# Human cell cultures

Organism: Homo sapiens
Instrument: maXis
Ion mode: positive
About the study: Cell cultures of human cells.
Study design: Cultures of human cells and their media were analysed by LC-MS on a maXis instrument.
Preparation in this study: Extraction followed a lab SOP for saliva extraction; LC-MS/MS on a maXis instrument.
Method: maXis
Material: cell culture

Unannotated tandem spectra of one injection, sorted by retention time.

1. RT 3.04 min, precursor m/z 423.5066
91.059 ... 520 / 94.062 ... 200 / 114.035 ... 698 / 122.061 ... 408 / 127.045 ... 202 / 140.072 ... 313 / 160.043 ... 1000 / 161.044 ... 318 / 162.043 ... 430 / 171.062 ... 195 / 176.076 ... 200 / 176.097 ... 411 / 178.093 ... 247 / 185.068 ... 458 / 186.090 ... 316 / 203.083 ... 207 / 203.111 ... 347 / 204.100 ... 420 / 217.066 ... 736 / 243.095 ... 240 / 245.128 ... 230 / 246.118 ... 582 / 259.144 ... 313 / 263.149 ... 943 / 300.064 ... 202 / 337.935 ... 197 / 338.134 ... 190 / 380.656 ... 264

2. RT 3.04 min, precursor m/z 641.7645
176.071 ... 108 / 186.086 ... 105 / 199.070 ... 104 / 211.086 ... 118 / 217.066 ... 308 / 219.071 ... 95 / 220.043 ... 117 / 220.096 ... 92 / 221.126 ... 200 / 225.087 ... 88 / 229.102 ... 136 / 246.116 ... 215 / 263.147 ... 288 / 335.113 ... 101 / 336.105 ... 122 / 396.187 ... 121 / 397.144 ... 92 / 438.206 ... 233 / 546.724 ... 101 / 582.256 ... 95 / 591.876 ... 150 / 597.248 ... 249 / 625.730 ... 1000 / 626.244 ... 183 / 626.737 ... 248 / 627.232 ... 150 / 628.732 ... 108 / 635.737 ... 107

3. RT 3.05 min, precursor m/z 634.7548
140.070 ... 508 / 160.047 ... 325 / 160.101 ... 249 / 168.068 ... 302 / 204.104 ... 196 / 206.081 ... 198 / 222.126 ... 225 / 244.113 ... 212 / 246.131 ... 214 / 257.129 ... 198 / 263.149 ... 249 / 265.166 ... 228 / 295.087 ... 190 / 307.158 ... 196 / 320.136 ... 188 / 322.034 ... 204 / 391.173 ... 230 / 398.242 ... 212 / 415.150 ... 233 / 438.211 ... 580 / 439.213 ... 220 / 532.617 ... 222 / 597.235 ... 235 / 617.231 ... 228 / 625.756 ... 1000 / 626.222 ... 651 / 629.790 ... 204 / 630.203 ... 299

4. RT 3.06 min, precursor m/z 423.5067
87.025 ... 243 / 91.054 ... 287 / 114.041 ... 250 / 140.072 ... 379 / 158.084 ... 325 / 160.044 ... 1000 / 168.078 ... 184 / 176.072 ... 226 / 177.097 ... 187 / 178.071 ... 195 / 186.090 ... 610 / 190.083 ... 216 / 203.081 ... 166 / 203.115 ... 260 / 217.078 ... 180 / 220.046 ... 247 / 221.127 ... 730 / 239.124 ... 170 / 245.135 ... 224 / 246.119 ... 717 / 263.146 ... 587 / 329.117 ... 203 / 402.842 ... 201 / 417.476 ... 168 / 418.161 ... 174 / 418.486 ... 180 / 419.119 ... 187 / 421.195 ... 218

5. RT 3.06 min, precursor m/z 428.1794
91.057 ... 424 / 116.073 ... 153 / 140.069 ... 151 / 150.063 ... 185 / 158.086 ... 233 / 160.042 ... 380 / 176.064 ... 161 / 176.094 ... 205 / 177.077 ... 145 / 178.071 ... 353 / 205.100 ... 155 / 217.092 ... 133 / 236.048 ... 153 / 238.930 ... 193 / 246.120 ... 329 / 261.107 ... 143 / 263.147 ... 1000 / 270.922 ... 159 / 285.014 ... 155 / 286.103 ... 137 / 303.150 ... 341 / 317.049 ... 189 / 329.105 ... 135 / 333.135 ... 145 / 411.017 ... 153 / 417.496 ... 209 / 417.814 ... 133 / 421.181 ... 201

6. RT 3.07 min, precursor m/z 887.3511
87.058 ... 443 / 283.117 ... 413 / 285.130 ... 587 / 325.119 ... 437 / 357.109 ... 431 / 375.111 ... 461 / 406.152 ... 497 / 407.186 ... 791 / 416.209 ... 407 / 417.028 ... 449 / 486.192 ... 413 / 500.702 ... 617 / 507.718 ... 449 / 509.735 ... 617 / 571.211 ... 491 / 579.238 ... 557 / 624.239 ... 449 / 635.788 ... 461 / 645.005 ... 485 / 657.276 ... 425 / 769.865 ... 425 / 815.846 ... 569 / 828.809 ... 407 / 840.954 ... 868 / 843.973 ... 485 / 878.314 ... 443 / 884.365 ... 437 / 887.346 ... 1000

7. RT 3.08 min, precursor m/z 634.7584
122.065 ... 269 / 175.060 ... 232 / 176.086 ... 249 / 176.116 ... 227 / 181.094 ... 287 / 217.061 ... 187 / 221.048 ... 212 / 221.121 ... 509 / 245.145 ... 187 / 246.121 ... 576 / 263.145 ... 322 / 291.059 ... 252 / 333.153 ... 204 / 335.105 ... 269 / 351.991 ... 227 / 371.102 ... 229 / 371.231 ... 249 / 514.263 ... 249 / 597.247 ... 274 / 603.753 ... 187 / 613.116 ... 180 / 616.691 ... 192 / 625.737 ... 998 / 626.232 ... 1000 / 626.764 ... 272 / 627.244 ... 299 / 627.737 ... 185 / 632.003 ... 180

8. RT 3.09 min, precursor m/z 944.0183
138.056 ... 641 / 161.048 ... 750 / 189.084 ... 656 / 197.046 ... 594 / 216.125 ... 453 / 256.132 ... 547 / 259.041 ... 868 / 263.077 ... 602 / 274.096 ... 414 / 287.878 ... 484 / 329.038 ... 539 / 360.150 ... 555 / 377.061 ... 539 / 399.038 ... 422 / 441.480 ... 696 / 469.021 ... 492 / 470.078 ... 430 / 571.252 ... 461 / 590.996 ... 406 / 617.284 ... 453 / 625.761 ... 1000 / 670.932 ... 453 / 718.750 ... 656 / 776.597 ... 672 / 805.045 ... 750 / 816.260 ... 774 / 851.186 ... 532 / 934.901 ... 492

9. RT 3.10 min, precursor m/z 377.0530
126.100 ... 923 / 159.066 ... 624 / 181.122 ... 359 / 202.103 ... 555 / 203.120 ... 547 / 245.146 ... 1000 / 305.169 ... 803 / 329.045 ... 632 / 375.097 ... 794 / 375.250 ... 470

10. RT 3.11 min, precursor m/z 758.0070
120.082 ... 170 / 136.074 ... 178 / 181.057 ... 132 / 211.135 ... 150 / 296.126 ... 356 / 314.130 ... 158 / 340.308 ... 179 / 447.944 ... 136 / 545.189 ... 145 / 564.933 ... 136 / 572.239 ... 250 / 630.242 ... 132 / 644.997 ... 148 / 645.289 ... 215 / 645.633 ... 280 / 666.184 ... 145 / 725.327 ... 265 / 725.665 ... 205 / 728.910 ... 139 / 730.928 ... 135 / 731.024 ... 413 / 731.338 ... 1000 / 731.670 ... 814 / 732.018 ... 299 / 732.319 ... 290 / 732.670 ... 135 / 747.990 ... 170 / 756.465 ... 247

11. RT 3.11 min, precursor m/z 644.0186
171.059 ... 821 / 177.085 ... 878 / 185.087 ... 545 / 218.141 ... 577 / 229.090 ... 553 / 249.053 ... 659 / 291.111 ... 700 / 307.057 ... 626 / 311.883 ... 537 / 342.949 ... 415 / 355.060 ... 374 / 391.006 ... 382 / 399.027 ... 740 / 414.984 ... 512 / 438.368 ... 407 / 523.710 ... 626 / 570.048 ... 529 / 580.774 ... 675 / 625.753 ... 1000 / 626.717 ... 553 / 627.736 ... 602 / 628.252 ... 464 / 637.177 ... 691 / 637.229 ... 610 / 641.589 ... 561 / 641.730 ... 740 / 641.786 ... 952 / 642.226 ... 716

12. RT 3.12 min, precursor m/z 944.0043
174.056 ... 930 / 197.040 ... 990 / 255.147 ... 690 / 273.100 ... 660 / 314.689 ... 800 / 351.155 ... 480 / 399.105 ... 980 / 438.258 ... 860 / 451.283 ... 760 / 473.975 ... 760 / 487.217 ... 840 / 566.182 ... 1000 / 574.303 ... 500 / 630.039 ... 490 / 640.261 ... 470 / 728.623 ... 770 / 741.037 ... 430 / 766.791 ... 810 / 777.394 ... 690 / 783.588 ... 670 / 804.405 ... 490 / 828.592 ... 710 / 850.459 ... 510 / 878.000 ... 740 / 883.039 ... 600 / 885.527 ... 600 / 913.360 ... 490 / 921.972 ... 610

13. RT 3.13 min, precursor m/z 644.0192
173.090 ... 149 / 217.012 ... 198 / 217.060 ... 113 / 221.141 ... 171 / 244.122 ... 93 / 263.036 ... 69 / 287.174 ... 139 / 299.032 ... 127 / 327.946 ... 115 / 361.135 ... 143 / 362.140 ... 141 / 374.034 ... 111 / 419.723 ... 135 / 430.018 ... 111 / 439.223 ... 103 / 528.958 ... 73 / 586.161 ... 111 / 589.031 ... 93 / 597.245 ... 129 / 597.342 ... 101 / 599.942 ... 79 / 601.286 ... 63 / 602.013 ... 91 / 625.787 ... 113 / 642.264 ... 123 / 644.019 ... 1000

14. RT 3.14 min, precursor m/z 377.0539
167.127 ... 937 / 193.135 ... 1000 / 210.156 ... 323 / 231.095 ... 409 / 253.129 ... 709 / 297.106 ... 661 / 323.122 ... 480 / 329.147 ... 165 / 331.126 ... 150 / 337.211 ... 504 / 345.242 ... 567

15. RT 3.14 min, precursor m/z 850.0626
201.124 ... 56 / 215.112 ... 93 / 215.972 ... 99 / 221.965 ... 89 / 227.918 ... 56 / 234.119 ... 78 / 245.934 ... 62 / 254.172 ... 61 / 270.068 ... 57 / 298.915 ... 75 / 317.940 ... 77 / 327.159 ... 60 / 351.082 ... 73 / 398.227 ... 66 / 431.943 ... 126 / 455.541 ... 83 / 563.968 ... 59 / 572.795 ... 89 / 583.143 ... 54 / 644.367 ... 112 / 767.896 ... 81 / 808.005 ... 1000 / 808.999 ... 287 / 809.053 ... 81 / 825.058 ... 103 / 825.188 ... 64 / 837.102 ... 56 / 846.493 ... 159

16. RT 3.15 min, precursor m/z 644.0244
175.115 ... 844 / 197.132 ... 884 / 202.032 ... 524 / 223.130 ... 563 / 260.983 ... 757 / 301.966 ... 369 / 317.050 ... 747 / 318.144 ... 670 / 320.128 ... 786 / 347.140 ... 281 / 349.040 ... 388 / 393.002 ... 621 / 396.195 ... 660 / 403.094 ... 660 / 411.888 ... 262 / 423.941 ... 398 / 493.232 ... 369 / 495.060 ... 272 / 499.049 ... 524 / 521.264 ... 476 / 559.099 ... 369 / 585.171 ... 379 / 595.883 ... 573 / 599.051 ... 466 / 602.024 ... 718 / 626.984 ... 515 / 640.312 ... 1000 / 642.260 ... 485

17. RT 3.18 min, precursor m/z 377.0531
102.095 ... 378 / 116.101 ... 142 / 125.103 ... 693 / 261.018 ... 630 / 273.093 ... 480 / 310.199 ... 630 / 327.220 ... 567 / 347.938 ... 142 / 348.170 ... 338 / 355.246 ... 1000 / 361.223 ... 449 / 371.222 ... 473

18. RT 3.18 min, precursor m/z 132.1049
86.097 ... 886 / 132.101 ... 1000

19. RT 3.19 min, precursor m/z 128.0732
127.036 ... 308 / 128.033 ... 65 / 128.072 ... 1000 / 128.102 ... 154

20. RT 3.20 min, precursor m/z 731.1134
171.073 ... 31 / 235.013 ... 25 / 257.082 ... 35 / 261.019 ... 134 / 274.087 ... 24 / 298.081 ... 23 / 311.031 ... 22 / 355.063 ... 256 / 356.064 ... 54 / 357.068 ... 50 / 377.046 ... 1000 / 377.140 ... 22 / 378.051 ... 256 / 379.049 ... 118 / 379.124 ... 21 / 380.067 ... 30 / 380.421 ... 21 / 381.050 ... 30 / 383.051 ... 21 / 393.019 ... 40 / 395.070 ... 32 / 412.026 ... 23 / 501.259 ... 35 / 551.546 ... 27 / 554.065 ... 22 / 554.563 ... 21 / 556.050 ... 21 / 622.024 ... 20

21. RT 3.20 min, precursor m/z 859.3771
173.085 ... 324 / 187.108 ... 273 / 195.118 ... 297 / 223.122 ... 406 / 260.092 ... 375 / 273.103 ... 344 / 284.086 ... 1000 / 289.160 ... 418 / 301.123 ... 344 / 335.115 ... 316 / 353.108 ... 309 / 355.063 ... 926 / 418.185 ... 410 / 422.159 ... 418 / 450.121 ... 285 / 454.193 ... 344 / 486.077 ... 457 / 486.149 ... 480 / 487.153 ... 648 / 601.268 ... 320 / 610.233 ... 297 / 665.166 ... 352 / 686.358 ... 305 / 765.110 ... 375 / 830.395 ... 324 / 850.362 ... 320 / 857.192 ... 379 / 859.370 ... 457

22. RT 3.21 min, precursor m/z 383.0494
172.038 ... 257 / 177.111 ... 242 / 216.122 ... 201 / 232.079 ... 239 / 235.108 ... 221 / 253.015 ... 283 / 254.036 ... 189 / 261.021 ... 1000 / 261.081 ... 192 / 262.014 ... 177 / 273.098 ... 153 / 274.107 ... 186 / 317.047 ... 195 / 326.027 ... 150 / 329.044 ... 257 / 330.069 ... 145 / 330.998 ... 201 / 343.026 ... 201 / 345.017 ... 221 / 353.106 ... 171 / 355.068 ... 587 / 355.285 ... 68 / 367.062 ... 168 / 374.060 ... 310 / 374.958 ... 41 / 381.061 ... 162 / 381.194 ... 127

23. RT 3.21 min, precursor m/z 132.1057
86.101 ... 465 / 111.018 ... 83 / 113.963 ... 57 / 132.103 ... 1000

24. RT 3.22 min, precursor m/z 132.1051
85.508 ... 132 / 86.098 ... 473 / 93.022 ... 30 / 132.102 ... 1000

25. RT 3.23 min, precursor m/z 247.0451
107.961 ... 404 / 119.920 ... 213 / 177.002 ... 356 / 181.064 ... 322 / 183.097 ... 231 / 184.047 ... 392 / 197.012 ... 538 / 206.014 ... 213 / 216.128 ... 109 / 221.220 ... 146 / 223.208 ... 161 / 223.937 ... 283 / 224.025 ... 1000 / 224.214 ... 164 / 228.084 ... 255 / 232.008 ... 280 / 233.028 ... 313 / 235.022 ... 459 / 236.032 ... 246 / 239.079 ... 155 / 242.175 ... 103 / 244.816 ... 103 / 245.024 ... 362 / 245.089 ... 185 / 247.045 ... 195

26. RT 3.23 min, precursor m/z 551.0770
117.104 ... 143 / 129.069 ... 115 / 181.063 ... 90 / 243.066 ... 75 / 257.099 ... 122 / 261.025 ... 198 / 275.104 ... 86 / 297.107 ... 112 / 315.045 ... 90 / 328.040 ... 120 / 329.045 ... 138 / 355.065 ... 1000 / 356.062 ... 152 / 356.262 ... 85 / 360.057 ... 129 / 365.063 ... 188 / 369.088 ... 87 / 373.190 ... 113 / 375.047 ... 163 / 381.076 ... 93 / 383.090 ... 143 / 393.006 ... 206 / 395.003 ... 87 / 429.031 ... 152 / 434.028 ... 123 / 447.065 ... 110 / 485.052 ... 123 / 520.988 ... 90

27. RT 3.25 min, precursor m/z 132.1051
86.099 ... 573 / 87.096 ... 54 / 113.964 ... 52 / 132.103 ... 1000

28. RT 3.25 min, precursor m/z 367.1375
95.118 ... 50 / 124.119 ... 135 / 173.039 ... 143 / 174.063 ... 1000 / 177.100 ... 132 / 212.016 ... 100 / 231.076 ... 130 / 277.137 ... 115 / 314.715 ... 208 / 323.141 ... 326 / 325.135 ... 26 / 344.027 ... 89 / 349.057 ... 85 / 349.121 ... 189 / 355.058 ... 132 / 365.189 ... 128 / 365.234 ... 174

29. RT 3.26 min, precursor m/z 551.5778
134.023 ... 188 / 195.095 ... 152 / 261.022 ... 621 / 267.096 ... 129 / 271.035 ... 170 / 273.091 ... 283 / 274.100 ... 154 / 283.116 ... 152 / 330.032 ... 143 / 355.068 ... 1000 / 356.078 ... 356 / 357.059 ... 150 / 377.052 ... 542 / 379.036 ... 197 / 393.021 ... 259 / 411.019 ... 131 / 412.041 ... 172 / 429.029 ... 404 / 446.063 ... 145 / 462.116 ... 136 / 463.000 ... 166 / 473.532 ... 286 / 501.758 ... 261 / 510.212 ... 188 / 513.026 ... 247 / 526.971 ... 143 / 531.342 ... 145 / 539.490 ... 159

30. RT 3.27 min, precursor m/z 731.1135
221.092 ... 22 / 236.011 ... 26 / 253.107 ... 28 / 261.022 ... 85 / 273.090 ... 34 / 297.092 ... 36 / 309.158 ... 26 / 314.213 ... 26 / 341.238 ... 20 / 355.064 ... 280 / 356.067 ... 125 / 357.070 ... 31 / 377.046 ... 1000 / 378.054 ... 304 / 379.055 ... 65 / 379.240 ... 34 / 393.003 ... 25 / 406.969 ... 21 / 418.070 ... 33 / 428.387 ... 28 / 429.037 ... 47 / 493.880 ... 25 / 551.063 ... 60 / 551.572 ... 25 / 552.549 ... 27 / 554.077 ... 36 / 622.031 ... 22 / 697.968 ... 31

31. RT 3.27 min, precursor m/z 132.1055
86.079 ... 162 / 86.099 ... 531 / 113.961 ... 124 / 132.104 ... 1000

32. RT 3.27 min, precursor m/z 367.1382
93.068 ... 460 / 95.090 ... 313 / 123.089 ... 365 / 160.046 ... 379 / 174.059 ... 1000 / 177.104 ... 483 / 178.228 ... 81 / 257.088 ... 161 / 273.105 ... 469 / 306.116 ... 204 / 323.142 ... 502 / 365.087 ... 393 / 365.188 ... 251

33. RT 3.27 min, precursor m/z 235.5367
101.067 ... 292 / 118.012 ... 566 / 120.038 ... 190 / 158.996 ... 407 / 161.007 ... 252 / 165.029 ... 841 / 168.059 ... 389 / 197.005 ... 473 / 215.023 ... 712 / 217.101 ... 252 / 224.048 ... 53 / 233.031 ... 1000

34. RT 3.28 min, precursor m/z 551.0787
109.077 ... 117 / 113.963 ... 184 / 195.109 ... 141 / 201.066 ... 201 / 245.090 ... 138 / 261.022 ... 637 / 272.085 ... 113 / 273.098 ... 128 / 274.093 ... 178 / 275.106 ... 193 / 317.090 ... 157 / 333.041 ... 122 / 335.060 ... 208 / 347.056 ... 539 / 348.055 ... 126 / 353.080 ... 199 / 353.115 ... 120 / 355.065 ... 1000 / 356.058 ... 239 / 361.025 ... 182 / 363.047 ... 119 / 377.051 ... 273 / 393.025 ... 134 / 402.019 ... 168 / 411.030 ... 239 / 429.038 ... 400 / 432.041 ... 199 / 526.976 ... 195

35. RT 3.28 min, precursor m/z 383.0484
163.077 ... 303 / 178.093 ... 251 / 181.062 ... 407 / 184.130 ... 420 / 208.086 ... 303 / 227.149 ... 325 / 232.006 ... 316 / 239.117 ... 320 / 255.094 ... 303 / 257.092 ... 372 / 258.107 ... 385 / 260.972 ... 255 / 261.013 ... 597 / 261.037 ... 511 / 262.025 ... 299 / 273.085 ... 559 / 274.099 ... 281 / 279.037 ... 273 / 290.148 ... 355 / 305.065 ... 450 / 317.016 ... 424 / 323.068 ... 294 / 331.031 ... 273 / 351.102 ... 437 / 355.064 ... 740 / 367.034 ... 290 / 374.046 ... 476 / 383.043 ... 1000

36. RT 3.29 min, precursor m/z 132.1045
86.099 ... 522 / 87.105 ... 141 / 109.021 ... 154 / 132.103 ... 1000

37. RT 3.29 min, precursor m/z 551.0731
182.072 ... 93 / 197.054 ... 94 / 201.171 ... 93 / 217.061 ... 118 / 261.021 ... 462 / 263.025 ... 87 / 267.105 ... 91 / 273.093 ... 205 / 274.101 ... 157 / 311.136 ... 106 / 312.023 ... 82 / 329.056 ... 77 / 333.036 ... 98 / 347.074 ... 86 / 355.003 ... 97 / 355.064 ... 1000 / 356.067 ... 133 / 377.046 ... 250 / 378.041 ... 122 / 393.046 ... 87 / 394.010 ... 182 / 398.138 ... 137 / 411.027 ... 231 / 412.028 ... 114 / 429.031 ... 338 / 498.108 ... 82 / 527.979 ... 106 / 536.968 ... 140

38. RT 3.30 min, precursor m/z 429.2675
122.060 ... 171 / 123.117 ... 204 / 125.098 ... 229 / 156.106 ... 187 / 184.135 ... 137 / 231.073 ... 139 / 255.071 ... 104 / 257.112 ... 146 / 258.175 ... 108 / 284.191 ... 129 / 314.053 ... 108 / 337.062 ... 173 / 347.099 ... 150 / 350.769 ... 35 / 355.074 ... 222 / 356.070 ... 56 / 363.040 ... 143 / 373.203 ... 185 / 376.986 ... 37 / 383.293 ... 166 / 385.019 ... 139 / 393.008 ... 79 / 396.006 ... 89 / 400.210 ... 181 / 411.021 ... 185 / 424.990 ... 69 / 429.263 ... 1000

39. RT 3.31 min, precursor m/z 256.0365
110.102 ... 585 / 123.091 ... 650 / 168.135 ... 593 / 200.981 ... 431 / 203.078 ... 285 / 219.175 ... 545 / 224.025 ... 805 / 227.077 ... 935 / 232.007 ... 406 / 233.027 ... 829 / 235.015 ... 724 / 237.150 ... 528 / 238.118 ... 642 / 239.163 ... 1000 / 239.236 ... 667 / 244.233 ... 130

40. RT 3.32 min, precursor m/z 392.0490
121.029 ... 271 / 123.116 ... 290 / 169.072 ... 226 / 181.063 ... 282 / 229.095 ... 192 / 231.092 ... 278 / 235.002 ... 571 / 257.098 ... 447 / 261.025 ... 1000 / 271.081 ... 207 / 272.045 ... 188 / 273.092 ... 489 / 289.035 ... 376 / 316.020 ... 244 / 327.224 ... 214 / 335.049 ... 192 / 337.157 ... 278 / 343.025 ... 188 / 345.019 ... 195 / 347.056 ... 368 / 350.014 ... 218 / 355.058 ... 635 / 356.034 ... 229 / 363.032 ... 353 / 364.058 ... 169 / 376.968 ... 334 / 383.008 ... 203 / 383.036 ... 334

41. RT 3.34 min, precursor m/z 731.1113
157.092 ... 21 / 261.022 ... 129 / 262.039 ... 39 / 273.089 ... 57 / 274.103 ... 29 / 297.090 ... 28 / 317.038 ... 21 / 331.092 ... 25 / 347.069 ... 24 / 355.064 ... 432 / 356.068 ... 118 / 357.053 ... 48 / 361.043 ... 44 / 377.045 ... 1000 / 378.052 ... 275 / 379.046 ... 35 / 380.043 ... 23 / 395.060 ... 56 / 411.023 ... 25 / 429.039 ... 52 / 551.072 ... 41 / 552.076 ... 37

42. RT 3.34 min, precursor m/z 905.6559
231.082 ... 38 / 247.063 ... 29 / 257.091 ... 29 / 261.022 ... 185 / 262.024 ... 70 / 285.095 ... 30 / 354.438 ... 32 / 355.065 ... 1000 / 356.065 ... 226 / 357.053 ... 53 / 358.065 ... 35 / 374.046 ... 32 / 377.045 ... 272 / 378.054 ... 77 / 393.005 ... 95 / 395.025 ... 36 / 411.022 ... 39 / 551.054 ... 66 / 551.228 ... 32 / 551.569 ... 84 / 747.038 ... 51 / 747.068 ... 36 / 748.092 ... 39 / 751.062 ... 29 / 765.068 ... 59 / 789.086 ... 29 / 832.038 ... 34 / 874.930 ... 32

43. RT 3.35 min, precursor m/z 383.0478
153.005 ... 288 / 169.045 ... 209 / 174.078 ... 182 / 175.098 ... 356 / 193.142 ... 388 / 202.082 ... 191 / 202.977 ... 182 / 217.070 ... 179 / 226.003 ... 177 / 235.014 ... 232 / 249.090 ... 250 / 253.012 ... 441 / 256.089 ... 194 / 261.024 ... 1000 / 262.029 ... 294 / 273.090 ... 447 / 285.054 ... 235 / 311.040 ... 182 / 329.044 ... 306 / 333.088 ... 526 / 335.053 ... 224 / 344.034 ... 235 / 355.057 ... 462 / 355.296 ... 253 / 356.068 ... 291 / 365.070 ... 253 / 374.036 ... 241 / 383.053 ... 206

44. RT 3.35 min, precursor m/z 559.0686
162.041 ... 82 / 169.070 ... 86 / 184.172 ... 138 / 197.064 ... 97 / 198.061 ... 109 / 202.075 ... 89 / 210.782 ... 84 / 227.083 ... 97 / 241.021 ... 89 / 261.020 ... 385 / 273.091 ... 250 / 274.100 ... 118 / 306.995 ... 86 / 321.015 ... 109 / 332.035 ... 100 / 345.014 ... 143 / 346.043 ... 138 / 355.066 ... 1000 / 356.080 ... 321 / 357.042 ... 78 / 363.027 ... 113 / 377.041 ... 86 / 394.022 ... 113 / 404.032 ... 100 / 426.997 ... 124 / 431.228 ... 103 / 437.046 ... 89 / 444.996 ... 104

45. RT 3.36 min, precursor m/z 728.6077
226.071 ... 34 / 261.017 ... 242 / 262.024 ... 44 / 273.097 ... 54 / 274.101 ... 40 / 311.041 ... 62 / 329.047 ... 37 / 351.060 ... 30 / 355.065 ... 831 / 356.067 ... 207 / 357.075 ... 72 / 358.077 ... 30 / 366.076 ... 35 / 377.043 ... 1000 / 378.054 ... 91 / 392.984 ... 37 / 393.006 ... 55 / 394.011 ... 42 / 395.045 ... 40 / 411.015 ... 58 / 418.068 ... 32 / 429.027 ... 68 / 430.040 ... 34 / 490.985 ... 44 / 551.077 ... 72 / 552.093 ... 49 / 553.076 ... 35 / 685.365 ... 42

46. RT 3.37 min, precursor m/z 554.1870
155.069 ... 122 / 197.062 ... 72 / 241.012 ... 96 / 257.102 ... 65 / 261.022 ... 303 / 271.021 ... 90 / 271.068 ... 93 / 273.087 ... 86 / 311.038 ... 165 / 317.980 ... 77 / 326.277 ... 68 / 329.054 ... 88 / 343.015 ... 153 / 345.034 ... 118 / 355.064 ... 1000 / 356.076 ... 192 / 357.050 ... 78 / 357.078 ... 165 / 358.069 ... 122 / 377.048 ... 159 / 390.033 ... 122 / 394.027 ... 105 / 411.018 ... 106 / 412.010 ... 95 / 429.025 ... 148 / 429.939 ... 82 / 492.167 ... 106 / 554.184 ... 182

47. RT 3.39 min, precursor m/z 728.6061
123.126 ... 63 / 199.073 ... 58 / 261.026 ... 63 / 265.069 ... 47 / 273.080 ... 97 / 274.099 ... 90 / 288.080 ... 50 / 307.249 ... 66 / 329.051 ... 53 / 353.063 ... 61 / 353.191 ... 85 / 355.065 ... 561 / 356.069 ... 212 / 357.066 ... 60 / 377.049 ... 1000 / 378.050 ... 91 / 379.063 ... 78 / 385.243 ... 55 / 429.046 ... 63 / 435.011 ... 78 / 461.071 ... 62 / 474.995 ... 59 / 522.245 ... 112 / 550.987 ... 51 / 551.568 ... 64 / 552.066 ... 78 / 588.852 ... 52 / 657.387 ... 50

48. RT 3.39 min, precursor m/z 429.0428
202.035 ... 339 / 202.103 ... 79 / 219.080 ... 397 / 239.074 ... 609 / 244.090 ... 344 / 266.174 ... 344 / 270.986 ... 555 / 273.087 ... 545 / 298.156 ... 598 / 317.054 ... 376 / 318.042 ... 265 / 327.130 ... 180 / 327.694 ... 429 / 355.056 ... 609 / 383.042 ... 566 / 394.242 ... 270 / 411.022 ... 1000 / 411.218 ... 402 / 412.191 ... 450 / 427.247 ... 185

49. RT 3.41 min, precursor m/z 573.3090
121.089 ... 113 / 125.095 ... 173 / 201.112 ... 103 / 241.145 ... 159 / 268.157 ... 89 / 273.096 ... 68 / 293.108 ... 151 / 306.188 ... 113 / 309.145 ... 105 / 326.197 ... 402 / 333.166 ... 123 / 346.151 ... 129 / 373.199 ... 276 / 374.207 ... 119 / 375.203 ... 187 / 377.039 ... 97 / 400.213 ... 93 / 407.973 ... 109 / 408.274 ... 74 / 444.030 ... 111 / 452.235 ... 175 / 455.271 ... 141 / 472.279 ... 135 / 502.882 ... 81 / 506.885 ... 76 / 512.719 ... 157 / 557.924 ... 107 / 573.306 ... 1000

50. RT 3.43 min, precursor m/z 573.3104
134.984 ... 261 / 175.053 ... 152 / 178.135 ... 225 / 202.109 ... 815 / 251.049 ... 171 / 267.076 ... 178 / 280.128 ... 256 / 329.923 ... 140 / 338.155 ... 239 / 348.145 ... 130 / 355.066 ... 178 / 363.244 ... 137 / 365.229 ... 211 / 385.937 ... 154 / 422.194 ... 208 / 427.010 ... 85 / 440.195 ... 140 / 472.317 ... 206 / 485.327 ... 137 / 514.339 ... 97 / 516.023 ... 218 / 519.001 ... 135 / 526.303 ... 173 / 527.069 ... 78 / 548.961 ... 142 / 556.055 ... 145 / 568.595 ... 78 / 573.307 ... 1000

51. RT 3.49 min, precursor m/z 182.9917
113.964 ... 416 / 114.944 ... 54 / 122.109 ... 253 / 125.965 ... 258 / 126.068 ... 516 / 128.971 ... 407 / 141.959 ... 1000 / 155.107 ... 484 / 159.970 ... 507 / 160.005 ... 317 / 161.094 ... 335 / 166.011 ... 231
